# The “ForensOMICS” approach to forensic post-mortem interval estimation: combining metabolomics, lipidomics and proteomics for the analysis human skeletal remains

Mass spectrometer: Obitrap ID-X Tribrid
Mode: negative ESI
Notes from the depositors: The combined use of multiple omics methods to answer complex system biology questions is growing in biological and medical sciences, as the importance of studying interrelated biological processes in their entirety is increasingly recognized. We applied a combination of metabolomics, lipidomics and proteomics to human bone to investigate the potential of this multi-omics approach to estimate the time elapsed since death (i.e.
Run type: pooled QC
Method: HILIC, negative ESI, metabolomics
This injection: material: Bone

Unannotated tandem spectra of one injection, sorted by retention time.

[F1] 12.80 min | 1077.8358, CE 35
121.981 / 8, 147.081 / 10, 151.879 / 9, 152.966 / 9, 168.931 / 9
941.781 / 100

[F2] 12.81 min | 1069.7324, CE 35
109.877 / 21, 109.978 / 18, 120.906 / 20, 122.950 / 19, 134.114 / 25
195.097 / 25, 229.165 / 30, 238.796 / 30, 244.000 / 30, 417.187 / 35
891.617 / 54, 977.506 / 39, 1007.808 / 37, 1023.727 / 100, 1064.671 / 32

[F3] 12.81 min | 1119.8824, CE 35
107.059 / 6, 107.894 / 5, 127.950 / 5, 141.056 / 6, 323.992 / 7
335.085 / 7, 487.387 / 8, 503.854 / 8, 518.686 / 8, 655.556 / 9
865.390 / 8, 941.780 / 100

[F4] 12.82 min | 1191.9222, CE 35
110.015 / 9, 113.995 / 9, 388.369 / 16, 416.682 / 16, 661.773 / 16
910.538 / 16, 997.783 / 24, 1013.819 / 100, 1055.864 / 81, 1186.699 / 17

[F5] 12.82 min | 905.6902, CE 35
98.890 / 28, 108.918 / 35, 127.088 / 35, 160.069 / 46, 177.010 / 47
227.736 / 45, 475.226 / 62, 497.537 / 51, 576.563 / 57, 622.070 / 62
682.427 / 56, 727.591 / 77, 738.075 / 48, 769.632 / 54, 814.163 / 53
840.874 / 56, 859.684 / 100

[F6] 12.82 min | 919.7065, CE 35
609.507 / 2, 610.510 / 3, 628.520 / 2, 741.605 / 22, 742.607 / 100
760.614 / 1, 874.702 / 37

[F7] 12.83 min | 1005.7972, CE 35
100.873 / 4, 105.120 / 5, 120.947 / 5, 125.966 / 5, 130.842 / 5
174.138 / 5, 196.193 / 6, 216.778 / 7, 216.987 / 7, 228.754 / 6
240.111 / 7, 240.744 / 7, 348.800 / 7, 421.175 / 8, 713.913 / 7
942.782 / 100

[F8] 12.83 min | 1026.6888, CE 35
102.064 / 17, 131.175 / 20, 179.175 / 33, 244.196 / 32, 520.471 / 31
552.695 / 35, 586.359 / 37, 891.622 / 52, 981.685 / 100, 1010.038 / 35

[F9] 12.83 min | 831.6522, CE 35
106.892 / 21, 122.081 / 32, 182.138 / 29, 202.007 / 32, 215.208 / 31
255.033 / 29, 262.228 / 24, 309.868 / 31, 366.141 / 31, 501.396 / 29
634.262 / 29, 699.558 / 100, 741.604 / 61, 831.646 / 47

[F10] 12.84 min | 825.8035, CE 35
92.958 / 11, 95.095 / 14, 107.996 / 15, 119.961 / 19, 143.011 / 23
154.954 / 24, 182.810 / 21, 231.952 / 25, 255.232 / 36, 403.376 / 30
539.726 / 27, 689.352 / 33, 825.804 / 100

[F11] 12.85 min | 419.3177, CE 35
89.023 / 46, 92.021 / 39, 107.036 / 35, 107.891 / 37, 221.059 / 36
257.861 / 39, 297.713 / 33, 308.221 / 36, 351.351 / 36, 357.281 / 100
358.412 / 45

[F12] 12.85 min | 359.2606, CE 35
136.100 / 18, 171.899 / 19, 314.328 / 16, 331.266 / 100

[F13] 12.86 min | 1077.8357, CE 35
106.007 / 8, 122.111 / 7, 122.117 / 8, 127.144 / 8, 128.890 / 8
129.162 / 8, 136.097 / 8, 159.123 / 11, 257.316 / 14, 320.234 / 13
414.942 / 12, 484.923 / 14, 941.780 / 100, 1013.825 / 18, 1022.722 / 13

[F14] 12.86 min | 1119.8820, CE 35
149.036 / 7, 192.901 / 7, 298.274 / 9, 324.802 / 9, 678.014 / 10
917.461 / 9, 941.780 / 100, 1055.864 / 11

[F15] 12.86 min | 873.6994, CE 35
114.041 / 27, 123.877 / 23, 133.124 / 24, 136.020 / 26, 174.970 / 34
176.076 / 38, 264.192 / 37, 277.055 / 33, 291.091 / 37, 342.791 / 34
741.603 / 100, 810.414 / 45

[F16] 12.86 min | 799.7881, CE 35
101.008 / 13, 111.054 / 13, 180.991 / 19, 220.019 / 22, 255.231 / 36
259.098 / 17, 309.704 / 23, 325.889 / 24, 335.066 / 24, 404.820 / 22
447.409 / 20, 592.243 / 21, 799.789 / 100

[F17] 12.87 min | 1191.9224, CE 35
121.114 / 25, 122.024 / 30, 131.086 / 24, 348.989 / 45, 409.879 / 37
411.254 / 41, 417.867 / 36, 493.923 / 32, 941.440 / 40, 945.526 / 41
1014.824 / 98, 1052.025 / 47, 1056.867 / 100

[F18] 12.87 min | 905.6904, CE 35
107.865 / 20, 155.116 / 34, 167.937 / 30, 296.679 / 32, 334.968 / 40
450.468 / 35, 514.041 / 34, 609.700 / 35, 727.589 / 91, 767.878 / 39
769.637 / 100, 859.679 / 65

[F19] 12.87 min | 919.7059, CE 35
609.508 / 2, 610.511 / 3, 628.521 / 2, 741.605 / 20, 742.607 / 100
760.614 / 1, 874.703 / 36

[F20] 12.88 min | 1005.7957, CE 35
103.004 / 3, 124.931 / 4, 174.081 / 4, 213.911 / 6, 303.863 / 5
331.107 / 6, 885.102 / 7, 916.103 / 7, 923.779 / 6, 941.780 / 100

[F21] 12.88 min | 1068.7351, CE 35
144.947 / 28, 158.986 / 40, 174.895 / 32, 226.095 / 34, 331.139 / 38
417.812 / 38, 617.519 / 45, 891.621 / 100, 1023.733 / 88

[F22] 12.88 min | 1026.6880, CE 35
147.163 / 14, 202.182 / 18, 236.067 / 18, 354.806 / 18, 394.437 / 18
472.352 / 21, 532.971 / 18, 846.508 / 24, 980.685 / 100

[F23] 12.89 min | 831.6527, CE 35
89.904 / 14, 107.071 / 19, 108.086 / 20, 111.075 / 26, 122.119 / 21
123.116 / 21, 124.065 / 23, 203.260 / 33, 352.377 / 34, 513.370 / 36
623.471 / 43, 699.557 / 100, 741.605 / 61

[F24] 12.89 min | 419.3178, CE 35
81.935 / 34, 86.978 / 28, 108.111 / 34, 230.174 / 30, 271.741 / 38
357.281 / 100, 390.988 / 33

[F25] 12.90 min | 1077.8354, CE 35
134.165 / 6, 213.193 / 7, 261.925 / 9, 332.273 / 9, 361.257 / 8
941.780 / 100, 1013.816 / 12

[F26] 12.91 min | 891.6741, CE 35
107.954 / 17, 319.136 / 25, 434.504 / 22, 458.927 / 25, 529.978 / 31
632.498 / 26, 713.573 / 100

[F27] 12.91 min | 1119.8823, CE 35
107.057 / 4, 117.082 / 4, 122.032 / 5, 139.088 / 4, 148.827 / 4
221.926 / 5, 223.848 / 7, 256.001 / 6, 322.303 / 7, 941.592 / 8
941.780 / 100, 992.618 / 7

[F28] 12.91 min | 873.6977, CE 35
92.026 / 51, 98.949 / 56, 101.890 / 53, 101.955 / 67, 113.981 / 61
121.977 / 64, 121.988 / 92, 211.986 / 89, 332.219 / 100, 490.994 / 92
851.804 / 99

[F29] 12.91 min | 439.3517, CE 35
106.865 / 87, 154.035 / 100, 166.923 / 98, 231.017 / 86, 343.326 / 80

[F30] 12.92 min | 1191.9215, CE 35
122.088 / 17, 125.929 / 15, 142.044 / 19, 152.060 / 17, 195.068 / 21
280.957 / 23, 332.262 / 29, 351.850 / 27, 426.280 / 24, 464.864 / 25
549.407 / 29, 690.072 / 23, 861.250 / 24, 1014.822 / 100, 1056.870 / 75

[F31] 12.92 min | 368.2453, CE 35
137.819 / 40, 179.834 / 41, 224.076 / 77, 253.861 / 35, 324.091 / 100
336.410 / 34

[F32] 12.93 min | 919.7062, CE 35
609.509 / 1, 610.509 / 3, 628.520 / 1, 741.604 / 19, 742.607 / 100
760.619 / 1, 874.703 / 36

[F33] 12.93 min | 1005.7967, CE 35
100.850 / 3, 121.916 / 6, 130.966 / 3, 130.972 / 3, 170.154 / 4
212.154 / 4, 502.250 / 6, 687.483 / 6, 941.780 / 100

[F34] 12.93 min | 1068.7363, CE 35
148.142 / 15, 183.951 / 20, 390.404 / 22, 405.334 / 24, 458.546 / 23
638.713 / 21, 891.621 / 100, 933.675 / 28, 1023.735 / 41

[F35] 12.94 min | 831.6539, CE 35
99.009 / 26, 112.985 / 48, 122.124 / 53, 151.016 / 43, 169.215 / 41
193.140 / 48, 236.964 / 56, 380.178 / 54, 391.269 / 52, 477.447 / 66
699.555 / 100, 714.609 / 69

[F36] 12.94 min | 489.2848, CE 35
68.995 / 19, 79.108 / 13, 112.985 / 100, 144.077 / 15, 165.035 / 13
189.891 / 16, 239.240 / 14, 302.902 / 13

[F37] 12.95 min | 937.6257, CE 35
97.866 / 6, 116.899 / 8, 122.057 / 13, 128.006 / 8, 149.179 / 10
165.210 / 12, 229.811 / 11, 274.283 / 10, 319.392 / 13, 352.847 / 12
420.346 / 15, 610.282 / 11, 744.489 / 14, 760.526 / 15, 777.007 / 13
892.621 / 100

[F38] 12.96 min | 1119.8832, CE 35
111.070 / 5, 116.111 / 6, 117.094 / 6, 122.065 / 9, 124.100 / 6
127.111 / 7, 441.129 / 10, 576.284 / 9, 636.801 / 9, 651.155 / 12
681.233 / 11, 763.535 / 11, 941.783 / 20, 942.783 / 100, 1049.139 / 9
1056.868 / 17

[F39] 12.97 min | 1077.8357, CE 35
134.898 / 5, 152.050 / 5, 156.192 / 6, 162.201 / 4, 221.066 / 5
248.907 / 6, 250.037 / 5, 521.329 / 7, 735.491 / 6, 749.500 / 6
941.781 / 100, 1045.794 / 8

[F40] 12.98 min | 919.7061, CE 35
609.508 / 2, 610.510 / 5, 628.521 / 2, 741.604 / 23, 742.607 / 100
760.615 / 2, 874.703 / 41
